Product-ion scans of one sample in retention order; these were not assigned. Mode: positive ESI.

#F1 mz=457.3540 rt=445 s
87.975 33 | 107.075 30 | 125.034 46 | 138.088 51 | 157.174 26 | 168.041 30 | 177.115 26 | 283.259 57 | 285.273 33 | 293.213 26 | 307.048 24 | 333.285 36 | 424.148 40 | 425.680 29 | 441.291 24 | 451.730 36 | 455.314 44 | 457.348 999

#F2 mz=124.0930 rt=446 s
84.051 866 | 107.059 999

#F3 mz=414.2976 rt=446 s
76.041 999 | 104.048 707 | 121.100 585 | 124.998 536 | 131.086 780 | 133.036 853 | 158.078 780 | 185.156 707 | 187.150 707 | 189.130 561 | 201.162 975 | 226.148 731 | 238.155 609 | 241.196 561 | 283.202 658 | 299.105 633 | 317.967 926 | 399.347 609

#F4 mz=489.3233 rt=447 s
89.061 56 | 97.100 54 | 151.003 59 | 177.121 82 | 211.238 65 | 221.139 74 | 249.177 70 | 254.188 72 | 291.073 56 | 298.172 89 | 333.204 82 | 372.412 70 | 373.728 161 | 391.294 93 | 478.327 59 | 487.324 185 | 487.384 70 | 489.326 999

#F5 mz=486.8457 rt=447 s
89.060 999 | 97.098 609 | 111.123 440 | 127.145 474 | 131.068 660 | 133.084 525 | 144.078 525 | 166.082 592 | 206.134 525 | 237.123 491 | 295.266 592 | 299.295 795 | 337.246 440 | 374.160 440 | 376.201 542 | 383.337 745 | 478.869 508 | 482.934 643

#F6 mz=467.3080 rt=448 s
85.097 225 | 97.097 149 | 120.078 133 | 133.084 154 | 163.003 169 | 174.973 133 | 175.127 154 | 186.123 138 | 229.209 138 | 231.170 154 | 232.124 271 | 267.167 138 | 276.154 143 | 294.721 164 | 315.231 128 | 421.240 154 | 465.352 159 | 467.310 999

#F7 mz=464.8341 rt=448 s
89.058 999 | 99.080 508 | 117.095 694 | 133.084 474 | 175.129 508 | 188.107 423 | 210.113 423 | 221.134 643 | 254.130 559 | 289.075 491 | 298.175 542 | 299.294 542 | 315.229 542 | 373.274 508 | 405.301 423 | 409.283 525 | 456.336 999 | 456.825 813

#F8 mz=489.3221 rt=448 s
81.072 96 | 223.169 67 | 258.276 121 | 261.259 131 | 265.191 112 | 271.707 80 | 293.721 64 | 326.257 70 | 385.278 77 | 419.221 73 | 436.225 64 | 471.345 73 | 473.360 83 | 474.273 80 | 486.147 67 | 487.316 412 | 487.355 262 | 489.321 999

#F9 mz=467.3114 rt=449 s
111.113 74 | 117.092 82 | 133.084 71 | 167.128 47 | 171.008 47 | 188.104 52 | 205.084 47 | 232.127 55 | 239.147 49 | 271.127 58 | 307.179 50 | 351.210 91 | 412.285 47 | 421.351 60 | 456.816 143 | 464.317 50 | 464.850 66 | 467.308 999

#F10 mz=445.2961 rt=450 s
80.947 111 | 89.060 177 | 177.112 66 | 180.923 58 | 184.888 79 | 188.103 66 | 210.111 61 | 307.274 61 | 382.965 58 | 385.363 53 | 399.148 105 | 404.747 61 | 416.330 69 | 429.350 53 | 443.299 108 | 443.337 171 | 443.387 166 | 445.295 999

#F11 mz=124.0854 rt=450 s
83.059 99 | 84.042 30 | 95.929 46 | 124.086 999

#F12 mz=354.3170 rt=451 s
77.005 133 | 99.065 112 | 125.134 77 | 131.084 75 | 147.071 68 | 249.259 80 | 251.277 89 | 279.282 82 | 295.280 80 | 313.291 262 | 314.299 143 | 331.304 999 | 332.298 122 | 333.303 150 | 338.344 77 | 349.249 87 | 350.325 129 | 354.320 870

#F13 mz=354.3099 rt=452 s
77.003 69 | 79.023 83 | 99.061 74 | 101.039 97 | 115.057 81 | 121.073 109 | 129.073 92 | 131.086 173 | 174.894 72 | 187.148 69 | 236.169 90 | 249.209 92 | 265.965 74 | 313.238 69 | 313.292 289 | 314.298 106 | 331.299 999 | 332.312 72

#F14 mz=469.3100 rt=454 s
122.101 43 | 133.087 52 | 135.121 52 | 166.142 50 | 188.012 43 | 205.090 65 | 217.200 31 | 223.165 58 | 293.223 32 | 352.228 38 | 390.351 38 | 415.198 40 | 466.546 71 | 467.333 32 | 467.377 77 | 467.414 31 | 467.532 32 | 469.312 999

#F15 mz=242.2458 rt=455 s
85.082 51 | 85.101 221 | 92.105 72 | 99.113 59 | 109.102 67 | 174.101 49 | 201.128 69 | 228.112 64 | 242.249 999

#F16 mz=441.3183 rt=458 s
100.987 37 | 154.978 35 | 287.065 30 | 305.164 81 | 337.214 47 | 352.195 42 | 384.315 32 | 407.400 35 | 411.818 30 | 420.377 42 | 438.025 32 | 439.497 32 | 441.321 999

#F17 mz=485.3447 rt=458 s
93.069 95 | 137.041 98 | 168.103 74 | 187.037 120 | 200.203 126 | 208.110 74 | 214.160 141 | 219.972 77 | 291.146 61 | 302.799 58 | 313.246 64 | 339.288 55 | 393.073 55 | 427.340 77 | 461.890 55 | 471.297 74 | 485.349 999

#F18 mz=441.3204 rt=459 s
113.069 103 | 125.033 70 | 177.163 82 | 242.213 79 | 253.172 79 | 260.216 97 | 299.115 120 | 333.095 79 | 394.274 59 | 422.360 62 | 425.369 94 | 435.487 88 | 438.312 76 | 438.337 62 | 439.084 64 | 439.249 82 | 439.342 120 | 441.322 999

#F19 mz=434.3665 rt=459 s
98.984 999 | 121.099 54 | 132.093 81 | 135.081 57 | 154.120 348 | 166.119 39 | 195.999 62 | 234.960 52 | 267.173 84 | 299.075 49 | 303.112 44 | 308.297 74 | 377.222 76 | 412.312 52 | 415.190 57 | 416.358 49 | 419.333 49 | 432.318 79

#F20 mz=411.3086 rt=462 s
81.069 66 | 123.118 63 | 226.116 100 | 229.196 83 | 240.085 66 | 241.095 66 | 243.051 69 | 250.055 146 | 351.894 92 | 393.479 72 | 409.051 63 | 411.304 999

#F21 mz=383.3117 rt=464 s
87.045 42 | 125.092 44 | 125.131 39 | 149.132 50 | 244.063 34 | 251.146 52 | 284.305 42 | 292.262 36 | 303.307 29 | 312.336 41 | 320.868 47 | 323.163 32 | 338.299 37 | 338.343 212 | 381.262 31 | 381.290 57 | 383.315 999

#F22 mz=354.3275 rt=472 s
75.026 148 | 77.005 129 | 91.058 92 | 101.044 135 | 117.074 138 | 127.088 95 | 135.119 92 | 136.046 86 | 163.128 83 | 268.249 117 | 291.882 86 | 313.288 105 | 331.256 108 | 331.302 999 | 332.244 83 | 332.303 172 | 333.300 148 | 349.313 129

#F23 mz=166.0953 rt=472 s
124.086 537 | 125.096 53 | 148.085 73 | 150.072 36 | 166.097 999

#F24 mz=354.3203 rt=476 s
77.002 149 | 85.097 83 | 89.042 92 | 95.017 116 | 99.061 140 | 131.087 190 | 147.084 107 | 155.123 107 | 239.212 80 | 253.287 98 | 261.160 80 | 313.295 217 | 314.295 95 | 331.303 999 | 332.303 253 | 338.335 83 | 349.316 104 | 354.319 651

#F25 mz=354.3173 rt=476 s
75.024 101 | 77.007 78 | 89.062 68 | 95.016 133 | 117.071 99 | 131.089 68 | 147.082 76 | 149.099 61 | 295.282 74 | 311.110 78 | 313.294 184 | 314.298 87 | 331.209 63 | 331.304 999 | 332.303 122 | 349.315 135 | 350.315 93 | 354.317 496

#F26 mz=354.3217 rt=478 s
75.027 42 | 77.003 70 | 95.016 114 | 97.102 50 | 111.120 66 | 117.070 42 | 118.948 48 | 135.082 58 | 147.084 118 | 217.206 49 | 295.271 60 | 313.293 222 | 331.220 49 | 331.302 999 | 332.306 171 | 338.345 77 | 349.310 90 | 354.320 309

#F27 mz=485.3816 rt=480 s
188.144 54 | 232.021 60 | 311.304 54 | 357.277 76 | 453.163 49 | 482.323 54 | 485.379 999

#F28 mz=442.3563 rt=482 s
107.084 471 | 150.063 999 | 164.150 547 | 203.180 320 | 363.135 377 | 424.210 716 | 425.331 377 | 439.470 320 | 439.505 547 | 440.189 434 | 440.514 358 | 442.362 848

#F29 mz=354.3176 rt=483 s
77.003 128 | 93.037 61 | 117.074 130 | 118.033 59 | 118.080 71 | 121.066 71 | 159.118 92 | 245.239 72 | 295.108 59 | 295.283 72 | 313.295 225 | 314.298 71 | 331.305 999 | 332.303 322 | 338.055 67 | 349.316 137 | 350.319 72 | 354.315 739

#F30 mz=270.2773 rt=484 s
84.044 70 | 171.076 32 | 207.944 34 | 213.150 49 | 223.203 35 | 229.211 44 | 232.086 38 | 249.781 61 | 252.255 41 | 270.280 999

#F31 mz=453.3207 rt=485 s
98.984 139 | 111.115 79 | 164.937 55 | 172.920 51 | 203.877 46 | 211.044 60 | 405.841 42 | 453.322 999

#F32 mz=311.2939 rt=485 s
110.102 171 | 123.116 157 | 125.097 185 | 197.041 136 | 207.204 121 | 218.865 185 | 270.274 228 | 293.224 264 | 295.256 143 | 309.144 293 | 311.297 999

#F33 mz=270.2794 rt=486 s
88.076 46 | 97.103 132 | 109.099 65 | 196.205 50 | 214.216 36 | 230.140 59 | 252.275 36 | 254.211 42 | 268.715 40 | 270.280 999

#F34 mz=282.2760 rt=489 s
105.065 500 | 111.079 500 | 135.083 547 | 135.117 476 | 151.145 452 | 156.106 571 | 167.134 452 | 179.181 500 | 203.880 856 | 209.094 595 | 240.226 595 | 242.281 476 | 265.255 999

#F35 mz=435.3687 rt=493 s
98.983 999 | 116.993 64 | 119.002 34 | 131.067 36 | 164.985 83 | 177.162 47 | 178.991 78 | 194.997 60 | 197.015 33 | 197.128 39 | 213.000 77 | 219.996 39 | 248.024 45 | 283.091 47 | 300.077 38 | 313.065 44 | 399.264 34 | 433.294 91

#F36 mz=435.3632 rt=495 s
85.104 52 | 98.983 999 | 99.989 32 | 100.986 23 | 116.983 29 | 117.002 43 | 175.079 29 | 196.978 63 | 197.010 47 | 212.978 36 | 213.007 26 | 214.005 29 | 229.018 53 | 232.991 24 | 245.221 31 | 300.143 24 | 311.292 36 | 433.302 150

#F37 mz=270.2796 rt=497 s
83.084 88 | 84.079 37 | 111.113 35 | 125.130 35 | 163.147 27 | 172.083 30 | 214.107 27 | 252.876 23 | 270.281 999

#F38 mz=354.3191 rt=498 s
75.025 223 | 77.002 82 | 93.032 105 | 95.013 188 | 99.061 146 | 99.122 117 | 113.078 94 | 117.073 100 | 145.100 220 | 147.083 167 | 161.096 88 | 198.164 111 | 313.306 217 | 319.323 146 | 331.306 999 | 332.302 290 | 333.303 94 | 349.317 123

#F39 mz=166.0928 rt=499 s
107.063 83 | 109.096 126 | 124.087 999 | 125.071 85

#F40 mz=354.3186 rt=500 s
75.026 219 | 85.046 165 | 89.042 71 | 117.068 74 | 131.085 74 | 132.082 98 | 135.085 92 | 147.085 77 | 151.095 89 | 175.130 83 | 312.331 284 | 313.282 198 | 331.303 999 | 332.306 414 | 335.328 83 | 338.339 148 | 352.377 86 | 354.320 266

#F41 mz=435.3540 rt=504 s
85.101 44 | 98.984 999 | 116.992 86 | 154.122 586 | 167.068 49 | 172.133 37 | 213.007 91 | 220.879 49 | 228.997 119 | 231.007 53 | 231.184 63 | 249.009 35 | 267.170 105 | 293.247 44 | 378.118 33 | 391.278 39 | 419.349 35 | 433.307 118

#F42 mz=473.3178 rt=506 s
95.085 24 | 173.039 48 | 249.069 403 | 250.074 80 | 285.035 32 | 290.795 33 | 305.129 364 | 306.136 104 | 361.193 882 | 362.144 24 | 362.195 221 | 363.198 57 | 417.255 506 | 418.255 215 | 419.255 49 | 419.271 59 | 471.333 97 | 473.320 999

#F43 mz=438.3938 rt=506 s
85.100 19 | 98.984 245 | 116.993 21 | 142.946 27 | 154.123 999 | 155.126 107 | 168.031 24 | 173.142 27 | 267.168 20 | 269.023 25 | 325.190 22 | 436.455 20 | 438.397 226

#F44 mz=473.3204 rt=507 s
87.040 84 | 235.186 84 | 249.068 276 | 249.116 90 | 253.960 119 | 305.118 125 | 305.137 151 | 306.127 93 | 313.209 81 | 361.192 999 | 362.200 102 | 386.185 145 | 417.250 441 | 418.247 84 | 418.283 84 | 471.330 305 | 471.367 116 | 473.315 703

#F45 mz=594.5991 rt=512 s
99.080 37 | 124.089 40 | 175.132 63 | 177.165 44 | 212.159 59 | 233.179 39 | 235.163 41 | 281.227 39 | 309.324 172 | 310.313 999 | 310.730 39 | 311.314 208 | 327.344 169 | 328.337 75 | 338.337 55 | 527.749 51 | 577.486 40 | 594.599 357

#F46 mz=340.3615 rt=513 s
81.072 124 | 83.052 96 | 98.064 100 | 98.101 79 | 101.077 172 | 111.079 114 | 111.120 103 | 145.102 96 | 170.124 93 | 207.210 117 | 221.081 117 | 240.235 86 | 248.255 148 | 279.066 93 | 284.298 110 | 289.234 121 | 338.299 90 | 338.342 999

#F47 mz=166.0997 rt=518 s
83.061 73 | 84.039 55 | 124.066 80 | 124.088 549 | 125.069 91 | 125.086 80 | 148.092 86 | 166.096 999

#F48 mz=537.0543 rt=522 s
87.035 160 | 115.071 120 | 117.090 999 | 175.135 308 | 186.121 253 | 195.804 108 | 196.137 108 | 198.907 160 | 233.169 123 | 281.293 142 | 282.279 469 | 282.313 151 | 283.285 398 | 299.309 395 | 302.213 163 | 363.168 136 | 389.762 123 | 534.485 188

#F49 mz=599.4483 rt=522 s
81.068 66 | 87.043 129 | 109.101 75 | 117.085 108 | 118.058 56 | 185.136 101 | 199.125 61 | 264.263 59 | 286.067 63 | 338.336 59 | 341.253 56 | 414.812 56 | 515.348 75 | 579.062 56 | 597.181 56 | 597.441 75 | 597.610 78 | 599.445 999

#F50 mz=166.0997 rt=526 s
84.042 97 | 107.086 35 | 124.087 775 | 147.052 39 | 148.088 146 | 150.065 51 | 166.097 999

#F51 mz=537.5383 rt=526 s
87.043 116 | 117.093 182 | 157.128 91 | 175.133 128 | 195.147 114 | 203.127 71 | 210.124 105 | 235.051 74 | 244.158 108 | 256.260 82 | 281.294 199 | 282.280 999 | 282.316 97 | 292.219 88 | 300.316 74 | 467.863 136 | 521.528 74 | 537.537 792

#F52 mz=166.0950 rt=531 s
84.043 51 | 124.086 492 | 125.070 154 | 166.097 999

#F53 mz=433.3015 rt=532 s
85.103 67 | 98.984 999 | 164.983 70 | 169.077 57 | 179.005 73 | 180.977 70 | 194.996 84 | 196.974 70 | 197.013 114 | 198.986 67 | 213.008 114 | 214.984 106 | 229.000 93 | 267.171 70 | 268.090 97 | 352.203 52 | 362.093 54 | 433.300 255

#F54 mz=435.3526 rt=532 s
98.984 999 | 116.993 114 | 178.999 59 | 194.997 28 | 197.010 65 | 198.019 25 | 208.889 25 | 213.009 52 | 214.000 25 | 214.987 26 | 215.984 28 | 228.997 62 | 247.016 42 | 267.173 36 | 268.183 25 | 281.107 23 | 357.198 24 | 433.299 152

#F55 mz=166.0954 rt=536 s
83.058 56 | 96.048 31 | 122.085 27 | 124.087 876 | 124.116 63 | 125.077 33 | 138.099 26 | 148.093 80 | 150.057 42 | 166.098 999

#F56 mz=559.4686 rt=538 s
81.031 981 | 105.005 535 | 117.088 553 | 118.081 607 | 124.081 535 | 150.136 535 | 166.127 535 | 176.789 571 | 186.124 642 | 190.890 999 | 244.166 910 | 290.835 607 | 394.799 750 | 515.300 571 | 541.475 589 | 556.273 553 | 557.398 535 | 557.434 731

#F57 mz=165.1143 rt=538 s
124.088 999 | 125.063 49 | 125.082 49 | 148.087 66 | 165.111 281

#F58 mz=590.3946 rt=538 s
85.074 200 | 87.039 338 | 117.095 261 | 143.114 207 | 175.134 492 | 186.124 292 | 215.139 246 | 233.171 215 | 304.222 215 | 310.310 999 | 363.985 184 | 400.263 200 | 422.742 231 | 561.418 184 | 585.810 192 | 587.549 722 | 588.554 184 | 590.401 983

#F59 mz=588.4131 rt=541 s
99.076 245 | 116.076 271 | 117.094 351 | 145.088 199 | 158.957 212 | 175.132 238 | 190.899 212 | 233.178 284 | 267.178 437 | 287.193 218 | 303.203 258 | 352.800 212 | 360.253 205 | 438.687 238 | 476.196 251 | 531.246 370 | 558.017 443 | 586.048 999

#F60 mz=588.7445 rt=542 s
81.030 484 | 117.093 855 | 157.123 340 | 160.113 494 | 186.130 731 | 233.173 567 | 269.935 340 | 310.307 999 | 331.231 690 | 360.202 381 | 383.354 474 | 401.292 412 | 402.912 432 | 414.947 330 | 447.296 546 | 531.250 391 | 585.327 360 | 586.042 876

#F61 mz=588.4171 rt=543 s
81.032 448 | 87.045 256 | 117.091 687 | 124.002 264 | 175.133 775 | 244.166 727 | 247.846 312 | 273.195 360 | 286.864 272 | 299.139 639 | 302.214 376 | 310.311 264 | 474.802 336 | 476.006 576 | 494.015 264 | 558.010 488 | 586.051 999 | 586.636 456

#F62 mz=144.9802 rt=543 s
87.045 57 | 104.045 128 | 121.965 999 | 127.072 69 | 129.034 45 | 131.961 199 | 144.982 69

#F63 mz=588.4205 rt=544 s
101.095 692 | 117.101 371 | 186.117 410 | 214.149 640 | 254.925 384 | 282.292 500 | 325.882 448 | 351.235 384 | 458.306 423 | 504.320 397 | 551.460 359 | 551.496 346 | 555.522 371 | 558.013 474 | 558.046 384 | 585.418 423 | 586.049 999 | 586.552 359

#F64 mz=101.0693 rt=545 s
82.065 54 | 101.071 999

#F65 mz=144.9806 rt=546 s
85.049 59 | 87.019 51 | 100.109 61 | 103.045 59 | 103.955 37 | 104.046 190 | 121.966 999 | 129.029 72 | 131.960 137 | 132.137 33 | 144.980 249

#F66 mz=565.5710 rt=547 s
117.090 109 | 157.099 36 | 200.013 34 | 281.290 71 | 282.244 51 | 282.281 492 | 283.279 92 | 299.302 153 | 300.307 56 | 309.332 124 | 310.311 684 | 311.313 105 | 327.338 145 | 562.300 42 | 562.335 38 | 562.474 37 | 563.383 93 | 565.571 999

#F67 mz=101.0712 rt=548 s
85.062 40 | 101.071 999

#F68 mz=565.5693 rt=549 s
117.091 24 | 146.113 27 | 168.039 32 | 281.294 108 | 282.280 595 | 283.285 71 | 299.301 115 | 300.309 26 | 309.332 95 | 310.311 532 | 311.312 157 | 327.336 133 | 361.333 26 | 423.379 25 | 562.321 68 | 563.314 35 | 563.375 88 | 565.569 999

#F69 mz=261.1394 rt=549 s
121.098 832 | 202.122 999 | 242.981 633 | 259.128 766

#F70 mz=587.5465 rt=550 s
117.090 292 | 175.129 205 | 184.894 61 | 186.128 95 | 204.145 68 | 205.158 72 | 216.920 55 | 247.829 57 | 311.291 53 | 377.779 61 | 455.988 61 | 513.143 55 | 558.044 61 | 584.456 65 | 584.712 76 | 585.511 65 | 586.044 268 | 587.551 999

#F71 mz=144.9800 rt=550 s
103.032 35 | 103.049 56 | 104.043 235 | 121.965 999 | 127.081 52 | 131.960 126 | 133.955 39 | 144.980 224

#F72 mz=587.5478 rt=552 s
117.089 126 | 146.109 42 | 175.135 48 | 180.979 27 | 187.896 35 | 215.144 27 | 233.173 60 | 285.947 32 | 291.232 26 | 305.252 34 | 367.276 31 | 511.600 33 | 518.002 26 | 558.021 33 | 581.581 25 | 585.260 26 | 586.039 49 | 587.550 999

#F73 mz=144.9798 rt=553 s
87.019 44 | 104.028 52 | 104.045 136 | 105.964 40 | 107.060 62 | 121.966 999 | 131.965 237 | 144.983 221

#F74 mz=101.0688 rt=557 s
98.019 69 | 98.980 57 | 101.071 999

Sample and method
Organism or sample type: Homo sapiens
MS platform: maXis
Study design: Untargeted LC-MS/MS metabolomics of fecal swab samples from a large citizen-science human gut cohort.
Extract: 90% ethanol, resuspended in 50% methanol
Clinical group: unhealthy (not otherwise specified)
Material: feces
Study: AmericanGut3K dataset
Repository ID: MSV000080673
